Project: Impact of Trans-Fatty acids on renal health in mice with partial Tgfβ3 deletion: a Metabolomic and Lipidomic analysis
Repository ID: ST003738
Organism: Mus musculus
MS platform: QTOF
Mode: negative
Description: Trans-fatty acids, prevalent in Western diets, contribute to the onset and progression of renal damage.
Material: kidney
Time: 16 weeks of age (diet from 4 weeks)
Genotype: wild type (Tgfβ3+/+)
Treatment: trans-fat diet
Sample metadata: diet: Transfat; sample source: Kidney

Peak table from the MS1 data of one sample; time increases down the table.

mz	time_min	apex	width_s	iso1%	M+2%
622.959	22.73	2.2e3	201	-	-
524.973	22.73	2.0e3	253	-	-
343.983	22.73	1.2e3	85	-	-
454.975	22.73	1.1e3	147	-	-
393.980	22.73	1.0e3	40	-	-
378.981	22.75	2.5e3	218	-	-
500.976	22.75	2.2e3	80	-	-
576.973	22.75	1.7e3	96	-	-
660.970	22.75	1.2e3	151	-	-
604.982	22.75	1.2e3	147	-	-
450.978	22.75	1.2e3	199	-	-
240.061	22.75	1.2e3	49	-	-
504.977	22.75	9.9e2	44	-	-
445.976	22.75	9.1e2	38	-	-
712.950	22.76	3.4e3	126	-	-
462.971	22.76	2.5e3	97	-	-
354.980	22.76	1.6e3	101	-	-
250.145	22.76	1.4e3	87	-	-
120.991	22.76	1.1e3	37	-	-
794.621	22.78	3.6e3	12	61	19
812.942	22.78	3.1e3	108	-	-
628.964	22.78	1.4e3	159	-	-
754.974	22.78	1.4e3	241	-	-
236.978	22.78	1.2e3	67	-	-
1112.920	22.78	1.1e3	78	-	-
160.842	22.78	1.1e3	37	-	-
103.976	22.78	1.0e3	12	-	-
770.957	22.78	9.4e2	28	-	-
762.946	22.80	3.1e3	103	-	-
254.987	22.80	2.4e3	86	-	-
912.935	22.80	2.3e3	50	-	-
654.980	22.80	1.4e3	207	-	-
374.987	22.80	1.4e3	90	-	-
656.964	22.80	1.2e3	233	-	-
340.203	22.80	8.9e2	8	-	-
512.968	22.81	3.1e3	106	-	-
862.938	22.81	3.0e3	71	-	-
672.955	22.81	2.4e3	169	-	-
962.932	22.81	1.7e3	91	-	-
474.978	22.81	1.7e3	156	-	-
